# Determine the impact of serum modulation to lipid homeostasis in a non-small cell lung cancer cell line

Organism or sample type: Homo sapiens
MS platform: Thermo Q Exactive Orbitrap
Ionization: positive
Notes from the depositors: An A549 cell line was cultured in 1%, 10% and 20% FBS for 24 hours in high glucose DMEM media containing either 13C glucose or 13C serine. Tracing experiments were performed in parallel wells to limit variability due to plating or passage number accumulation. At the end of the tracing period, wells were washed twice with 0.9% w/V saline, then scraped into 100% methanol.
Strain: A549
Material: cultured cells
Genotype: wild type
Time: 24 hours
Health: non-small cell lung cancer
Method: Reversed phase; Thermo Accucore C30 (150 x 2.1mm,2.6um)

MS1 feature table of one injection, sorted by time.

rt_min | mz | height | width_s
24.23 | 955.907 | 2.0e5 | 8
24.23 | 815.710 | 1.3e5 | 7
24.23 | 934.840 | 1.2e5 | 9
24.24 | 810.754 | 1.0e6 | 8
24.24 | 928.819 | 3.1e5 | 8
24.24 | 951.890 | 2.5e5 | 8
24.24 | 925.884 | 1.3e5 | 8
24.24 | 918.863 | 1.1e5 | 5
24.26 | 888.745 | 4.5e5 | 6
24.26 | 906.790 | 1.7e5 | 8
24.27 | 866.811 | 5.8e5 | 6
24.27 | 594.550 | 4.2e5 | 6
24.27 | 896.854 | 1.6e5 | 6
24.33 | 551.483 | 1.2e5 | 38
24.39 | 1314.360 | 4.2e5 | 8
24.40 | 1011.886 | 1.4e5 | 12
24.40 | 292.133 | 1.3e5 | 236
24.40 | 224.063 | 1.1e5 | 31
24.42 | 1010.882 | 1.3e5 | 9
24.42 | 518.496 | 1.2e5 | 34
24.42 | 914.817 | 1.1e5 | 9
24.43 | 993.897 | 1.9e5 | 16
24.43 | 984.868 | 1.5e5 | 13
24.43 | 1100.273 | 1.2e5 | 33
24.44 | 991.890 | 1.4e5 | 16
24.44 | 949.972 | 1.3e5 | 6
24.45 | 907.772 | 5.0e5 | 7
24.45 | 924.827 | 2.8e5 | 8
24.45 | 920.813 | 1.9e5 | 10
24.45 | 996.907 | 1.2e5 | 6
24.46 | 911.846 | 8.9e5 | 8
24.46 | 925.892 | 8.3e5 | 10
24.46 | 926.814 | 6.4e5 | 10
24.46 | 939.939 | 3.5e5 | 9
24.46 | 922.820 | 2.5e5 | 10
24.46 | 607.547 | 2.2e5 | 10
24.46 | 997.910 | 2.0e5 | 16
24.46 | 918.806 | 1.4e5 | 7
24.46 | 826.775 | 1.1e5 | 5
24.46 | 936.869 | 1.1e5 | 4
24.47 | 933.919 | 1.0e6 | 9
24.47 | 929.905 | 9.8e5 | 9
24.47 | 952.831 | 8.6e5 | 7
24.47 | 910.781 | 7.0e5 | 7
24.47 | 616.463 | 6.6e5 | 987
24.47 | 937.932 | 5.1e5 | 9
24.47 | 629.194 | 3.0e5 | 903
24.47 | 943.953 | 2.2e5 | 9
24.47 | 532.438 | 1.3e5 | 45
24.47 | 934.819 | 1.2e5 | 6
24.47 | 645.272 | 1.1e5 | 39
24.48 | 790.587 | 2.8e5 | 27
24.48 | 945.959 | 2.4e5 | 9
24.48 | 941.868 | 2.2e5 | 14
24.48 | 1007.872 | 1.7e5 | 14
24.48 | 926.755 | 1.5e5 | 7
24.48 | 851.250 | 1.3e5 | 21
24.48 | 923.744 | 1.2e5 | 5
24.48 | 836.235 | 1.2e5 | 6
24.48 | 413.120 | 1.1e5 | 26
24.49 | 881.757 | 7.4e5 | 7
24.49 | 551.270 | 5.1e5 | 1028
24.49 | 623.310 | 2.3e5 | 921
24.49 | 930.827 | 1.7e5 | 8
24.49 | 778.229 | 1.4e5 | 14
24.49 | 688.198 | 1.3e5 | 75
24.49 | 938.857 | 1.1e5 | 10
24.50 | 884.767 | 8.3e5 | 7
24.50 | 892.794 | 4.7e5 | 7
24.50 | 900.821 | 4.3e5 | 8
24.50 | 606.544 | 3.9e5 | 7
24.50 | 890.787 | 2.9e5 | 7
24.50 | 1350.370 | 2.5e5 | 8
24.50 | 938.936 | 2.4e5 | 8
24.50 | 900.740 | 2.4e5 | 9
24.50 | 900.798 | 2.4e5 | 5
24.50 | 608.550 | 2.2e5 | 6
24.50 | 888.779 | 2.2e5 | 10
24.50 | 1009.878 | 2.2e5 | 13
24.50 | 897.730 | 2.0e5 | 7
24.50 | 764.572 | 1.7e5 | 12
24.50 | 942.948 | 1.6e5 | 6
24.50 | 908.235 | 1.3e5 | 12
24.50 | 241.101 | 1.3e5 | 153
24.50 | 360.362 | 1.2e5 | 10
24.50 | 555.536 | 1.2e5 | 36
24.50 | 357.066 | 1.1e5 | 34
24.51 | 1352.369 | 8.7e5 | 7
24.51 | 896.806 | 8.3e5 | 7
24.51 | 894.800 | 6.2e5 | 8
24.51 | 603.534 | 2.4e5 | 9
24.51 | 914.789 | 2.0e5 | 10
24.51 | 947.966 | 1.7e5 | 12
24.51 | 850.250 | 1.6e5 | 18
24.51 | 927.968 | 1.3e5 | 5
24.52 | 919.943 | 1.0e6 | 8
24.52 | 590.562 | 3.2e5 | 7
24.52 | 594.574 | 3.2e5 | 10
24.52 | 577.518 | 3.1e5 | 9
24.52 | 791.591 | 1.2e5 | 27
24.52 | 1008.876 | 1.2e5 | 13
24.53 | 923.957 | 5.1e5 | 7
24.53 | 580.528 | 4.6e5 | 8
24.53 | 1350.870 | 2.9e5 | 8
24.53 | 1004.862 | 2.9e5 | 15
24.53 | 887.777 | 2.4e5 | 7
24.53 | 596.580 | 2.0e5 | 7
24.53 | 672.488 | 1.8e5 | 713
24.53 | 940.865 | 1.4e5 | 13
24.53 | 589.558 | 1.3e5 | 5
24.53 | 322.174 | 1.3e5 | 38
24.53 | 924.267 | 1.2e5 | 16
24.53 | 588.353 | 1.2e5 | 13
24.53 | 957.925 | 1.1e5 | 7
24.53 | 556.441 | 1.1e5 | 233
24.53 | 301.179 | 1.1e5 | 40
24.54 | 1351.869 | 6.9e5 | 6
24.54 | 628.194 | 6.0e5 | 955
24.54 | 592.568 | 3.6e5 | 7
24.54 | 594.160 | 2.3e5 | 29
24.54 | 944.881 | 1.7e5 | 15
24.55 | 593.568 | 2.7e5 | 739
24.55 | 899.947 | 2.5e5 | 6
24.55 | 556.172 | 2.1e5 | 834
24.55 | 572.326 | 1.9e5 | 397
24.55 | 588.555 | 1.9e5 | 9
24.55 | 582.535 | 1.3e5 | 6
24.55 | 999.917 | 1.3e5 | 17
24.56 | 895.934 | 1.0e6 | 7
24.56 | 931.841 | 9.1e5 | 7
24.56 | 908.805 | 7.6e5 | 7
24.56 | 928.831 | 7.2e5 | 9
24.56 | 558.421 | 7.2e5 | 1114
24.56 | 868.785 | 4.6e5 | 7
24.56 | 872.798 | 4.5e5 | 7
24.56 | 855.741 | 4.1e5 | 7
24.56 | 925.862 | 3.4e5 | 6
24.56 | 866.778 | 3.3e5 | 7
24.56 | 921.848 | 2.9e5 | 7
24.56 | 762.411 | 2.3e5 | 95
24.56 | 864.773 | 1.9e5 | 8
24.56 | 581.531 | 1.8e5 | 10
24.56 | 698.358 | 1.8e5 | 19
24.56 | 920.846 | 1.7e5 | 6
24.56 | 936.858 | 1.6e5 | 7
24.56 | 470.259 | 1.2e5 | 573
24.56 | 537.164 | 1.1e5 | 3
24.57 | 911.815 | 6.3e5 | 8
24.57 | 442.337 | 4.6e5 | 983
24.57 | 730.582 | 2.9e5 | 8
24.57 | 945.886 | 2.6e5 | 13
24.57 | 638.626 | 2.3e5 | 64
24.57 | 848.629 | 1.7e5 | 22
24.57 | 501.382 | 1.7e5 | 727
24.57 | 600.467 | 1.1e5 | 45
24.58 | 858.751 | 4.0e5 | 7
24.58 | 829.801 | 3.3e5 | 6
24.58 | 943.878 | 2.7e5 | 12
24.58 | 776.231 | 2.1e5 | 112
24.58 | 580.600 | 1.1e5 | 6
24.59 | 935.855 | 2.8e5 | 10
24.59 | 937.859 | 1.5e5 | 10
24.60 | 978.847 | 5.3e5 | 25
24.60 | 828.783 | 2.5e5 | 7
24.60 | 982.859 | 2.4e5 | 7
24.60 | 949.900 | 1.8e5 | 9
24.61 | 983.863 | 3.5e5 | 17
24.61 | 995.904 | 2.2e5 | 16
24.61 | 830.805 | 1.5e5 | 3
24.62 | 861.894 | 1.1e6 | 7
24.62 | 843.833 | 8.2e5 | 6
24.63 | 857.880 | 1.0e6 | 6
24.63 | 865.906 | 8.5e5 | 6
24.63 | 837.813 | 7.1e5 | 7
24.63 | 827.780 | 6.6e5 | 6
24.63 | 835.807 | 5.4e5 | 6
24.63 | 869.920 | 3.4e5 | 6
24.63 | 551.502 | 2.0e5 | 9
24.64 | 839.820 | 8.8e5 | 7
24.64 | 882.790 | 5.2e5 | 9
24.64 | 829.725 | 4.1e5 | 8
24.64 | 885.801 | 3.6e5 | 6
24.64 | 833.799 | 3.2e5 | 6
24.64 | 899.847 | 2.3e5 | 6
24.64 | 905.868 | 1.9e5 | 5
24.64 | 831.792 | 1.9e5 | 8
24.64 | 895.834 | 2.8e5 | 8
24.64 | 909.881 | 2.2e5 | 6
24.64 | 891.819 | 1.3e5 | 8
24.64 | 965.875 | 1.2e5 | 5
24.65 | 967.883 | 1.5e5 | 6
24.66 | 893.827 | 2.8e5 | 9
24.67 | 971.898 | 1.3e5 | 9
24.68 | 688.602 | 6.0e5 | 6
24.68 | 1387.881 | 3.0e5 | 6
24.68 | 369.351 | 2.4e5 | 8
24.72 | 959.864 | 1.8e5 | 9
24.73 | 958.859 | 1.8e5 | 11
24.80 | 919.844 | 2.5e5 | 9
24.81 | 916.834 | 1.7e5 | 11
24.86 | 910.821 | 3.1e5 | 8
24.87 | 952.833 | 2.7e5 | 7
24.87 | 913.831 | 1.9e5 | 6
24.87 | 909.881 | 1.6e5 | 10
24.87 | 896.838 | 1.5e5 | 10
24.88 | 901.855 | 1.4e5 | 10
24.89 | 946.870 | 1.1e5 | 6
24.90 | 893.828 | 4.6e5 | 9
24.90 | 890.817 | 3.5e5 | 9
24.90 | 905.868 | 2.6e5 | 9
24.90 | 903.861 | 2.1e5 | 9
24.90 | 911.889 | 1.1e5 | 10
24.90 | 650.586 | 1.1e5 | 7
24.91 | 619.615 | 6.2e5 | 7
24.91 | 376.395 | 5.7e5 | 7
24.91 | 624.570 | 1.4e5 | 7
24.92 | 884.806 | 2.7e5 | 8
24.92 | 983.870 | 1.4e5 | 13
24.94 | 980.863 | 1.9e5 | 23
24.94 | 1316.197 | 1.8e5 | 5
24.94 | 742.649 | 1.8e5 | 8
24.94 | 883.864 | 1.6e5 | 8
24.94 | 887.815 | 1.2e5 | 7
24.95 | 735.547 | 4.6e5 | 6
24.95 | 879.851 | 2.3e5 | 8
24.96 | 954.847 | 3.0e5 | 9
24.96 | 867.812 | 2.7e5 | 8
24.96 | 875.838 | 1.2e5 | 8
24.96 | 876.841 | 1.1e5 | 8
24.96 | 837.800 | 1.1e5 | 15
24.97 | 864.801 | 2.2e5 | 8
24.97 | 877.844 | 1.9e5 | 8
24.97 | 885.872 | 1.1e5 | 8
25.01 | 835.794 | 1.2e5 | 18
25.02 | 838.785 | 4.0e5 | 10
25.06 | 834.790 | 1.8e5 | 17
25.07 | 355.368 | 1.1e5 | 41
25.09 | 808.775 | 1.7e5 | 12
25.13 | 248.058 | 1.2e5 | 548
25.15 | 539.522 | 1.1e5 | 38
25.17 | 938.812 | 1.2e5 | 13
25.18 | 947.904 | 5.7e5 | 12
25.18 | 955.931 | 1.9e5 | 12
25.18 | 954.927 | 1.6e5 | 13
25.19 | 930.848 | 1.1e6 | 9
25.19 | 945.898 | 5.0e5 | 12
25.19 | 951.918 | 3.7e5 | 11
25.19 | 941.885 | 2.4e5 | 13
25.19 | 957.937 | 2.3e5 | 10
25.19 | 1006.878 | 1.7e5 | 14
25.19 | 967.971 | 1.2e5 | 13
25.20 | 943.891 | 3.9e5 | 11
25.20 | 959.944 | 2.5e5 | 11
25.20 | 963.958 | 1.8e5 | 13
25.20 | 940.817 | 1.3e5 | 10
25.22 | 950.914 | 2.7e5 | 13
25.22 | 958.941 | 1.3e5 | 13
25.22 | 956.934 | 1.2e5 | 16
25.23 | 664.602 | 4.4e5 | 9
25.23 | 1007.881 | 1.2e5 | 11
25.24 | 677.661 | 1.1e5 | 47
25.26 | 941.955 | 4.1e5 | 10
25.26 | 924.837 | 2.8e5 | 9
25.26 | 944.965 | 1.9e5 | 10
25.26 | 946.972 | 1.6e5 | 10
25.27 | 913.862 | 8.3e5 | 9
25.27 | 909.789 | 2.9e5 | 8
25.27 | 928.852 | 1.9e5 | 9
25.28 | 931.922 | 1.1e6 | 9
25.28 | 929.915 | 9.7e5 | 9
25.28 | 937.942 | 8.8e5 | 9
25.28 | 912.798 | 3.7e5 | 8
25.28 | 922.830 | 2.1e5 | 8
25.28 | 959.874 | 1.7e5 | 12
25.28 | 961.880 | 1.6e5 | 14
25.29 | 943.961 | 3.4e5 | 9
25.29 | 947.975 | 2.7e5 | 9
25.29 | 951.988 | 1.6e5 | 8
25.29 | 928.771 | 1.2e5 | 8
25.30 | 945.968 | 2.6e5 | 10
25.30 | 956.864 | 1.7e5 | 16
25.30 | 920.824 | 1.4e5 | 9
25.32 | 916.809 | 1.3e5 | 10
25.32 | 963.886 | 1.3e5 | 12
25.32 | 953.995 | 1.1e5 | 10
25.32 | 926.976 | 1.1e5 | 6
25.32 | 902.836 | 2.5e5 | 7
25.33 | 913.933 | 9.9e5 | 8
25.33 | 888.850 | 8.1e5 | 7
25.33 | 921.960 | 5.9e5 | 8
25.33 | 920.956 | 3.4e5 | 8
25.33 | 898.823 | 3.2e5 | 7
25.33 | 896.817 | 2.3e5 | 8
25.33 | 927.979 | 1.5e5 | 8
25.34 | 917.946 | 6.4e5 | 8
25.34 | 695.572 | 3.6e5 | 8
25.34 | 886.783 | 2.5e5 | 6
25.34 | 883.773 | 2.4e5 | 8
25.34 | 894.810 | 1.6e5 | 8
25.34 | 622.604 | 1.1e5 | 40
25.35 | 900.829 | 3.0e5 | 8
25.35 | 925.973 | 3.0e5 | 8
25.36 | 887.847 | 8.8e5 | 8
25.36 | 899.826 | 2.0e5 | 8
25.38 | 936.837 | 1.5e5 | 6
25.38 | 939.847 | 1.4e5 | 7
25.40 | 899.957 | 1.6e5 | 6
25.40 | 860.806 | 1.2e5 | 9
25.41 | 879.892 | 9.0e5 | 7
25.41 | 877.885 | 8.1e5 | 6
25.41 | 883.905 | 8.1e5 | 6
25.41 | 875.878 | 6.7e5 | 6
25.41 | 867.852 | 6.2e5 | 8
25.41 | 871.865 | 5.8e5 | 7
25.41 | 887.918 | 5.3e5 | 7
25.41 | 891.932 | 5.0e5 | 7
25.41 | 855.811 | 4.6e5 | 7
25.41 | 895.944 | 3.4e5 | 6
25.41 | 863.838 | 3.4e5 | 7
25.41 | 857.756 | 2.3e5 | 8
25.41 | 861.831 | 1.7e5 | 6
25.42 | 865.845 | 5.1e5 | 7
25.42 | 862.834 | 1.5e5 | 6
25.42 | 859.824 | 1.5e5 | 6
25.43 | 716.634 | 1.1e6 | 7
25.43 | 925.873 | 1.4e5 | 8
25.44 | 910.822 | 2.4e5 | 8
25.44 | 927.879 | 1.5e5 | 5
25.44 | 721.591 | 1.1e5 | 7
25.45 | 913.833 | 1.6e5 | 7
25.45 | 923.866 | 1.3e5 | 8
25.59 | 742.649 | 1.1e6 | 7
25.59 | 747.604 | 1.5e5 | 6
25.60 | 721.591 | 1.2e5 | 6
25.61 | 866.816 | 1.1e5 | 10
25.62 | 717.637 | 5.3e5 | 8
25.62 | 692.633 | 2.7e5 | 7
25.63 | 1032.894 | 1.1e5 | 10
25.67 | 921.858 | 1.3e5 | 10
25.67 | 918.848 | 1.2e5 | 9
25.71 | 879.879 | 1.4e5 | 8
25.72 | 862.822 | 5.3e5 | 8
25.72 | 865.832 | 3.6e5 | 9
25.72 | 875.866 | 1.6e5 | 8
25.72 | 873.859 | 1.4e5 | 8
25.73 | 892.832 | 1.1e5 | 8
25.74 | 895.843 | 1.2e5 | 8
25.76 | 912.837 | 1.6e5 | 8
25.78 | 640.696 | 1.4e5 | 23
25.79 | 860.887 | 1.1e5 | 9
25.80 | 652.602 | 2.7e5 | 8
25.80 | 1277.259 | 1.9e5 | 6
25.80 | 847.843 | 1.9e5 | 8
25.80 | 848.846 | 1.7e5 | 7
25.80 | 467.427 | 1.5e5 | 586
25.80 | 854.867 | 1.2e5 | 7
25.81 | 849.849 | 2.7e5 | 7
25.81 | 863.897 | 2.0e5 | 9
25.81 | 1272.224 | 1.3e5 | 6
25.81 | 567.554 | 1.1e5 | 22
25.82 | 836.806 | 6.1e5 | 8
25.82 | 839.817 | 3.6e5 | 8
25.82 | 865.904 | 1.9e5 | 8
25.83 | 859.883 | 1.9e5 | 8
25.83 | 866.815 | 1.8e5 | 9
25.83 | 845.836 | 1.2e5 | 8
25.84 | 853.863 | 2.7e5 | 8
25.84 | 861.890 | 2.2e5 | 8
25.84 | 855.870 | 1.8e5 | 7
25.84 | 1263.170 | 1.6e5 | 6
25.85 | 1270.215 | 2.7e5 | 5
25.85 | 652.642 | 1.5e5 | 8
25.85 | 649.631 | 1.5e5 | 33
25.85 | 867.911 | 1.2e5 | 9
25.85 | 864.900 | 1.2e5 | 7
25.86 | 650.635 | 1.4e5 | 10
25.87 | 645.557 | 2.5e5 | 8
25.93 | 810.790 | 2.3e5 | 7
25.93 | 837.881 | 1.4e5 | 7
25.93 | 833.867 | 1.2e5 | 8
25.94 | 671.573 | 3.5e5 | 8
25.94 | 835.875 | 1.5e5 | 5
25.95 | 966.906 | 1.4e5 | 10
25.95 | 813.800 | 1.1e5 | 5
25.96 | 1348.261 | 1.6e5 | 6
25.96 | 720.606 | 1.4e5 | 6
25.96 | 823.834 | 1.1e5 | 8
25.97 | 704.632 | 7.3e5 | 7
25.97 | 958.879 | 2.8e5 | 12
25.97 | 967.908 | 1.5e5 | 12
25.97 | 727.709 | 1.3e5 | 4
25.97 | 978.945 | 1.2e5 | 14
25.97 | 974.933 | 1.1e5 | 17
25.98 | 975.936 | 2.1e5 | 13
25.98 | 979.950 | 1.8e5 | 13
25.98 | 1381.320 | 1.3e5 | 5
25.98 | 698.670 | 1.3e5 | 6
25.99 | 965.902 | 2.3e5 | 10
26.00 | 961.888 | 2.6e5 | 10
26.00 | 971.923 | 1.3e5 | 13
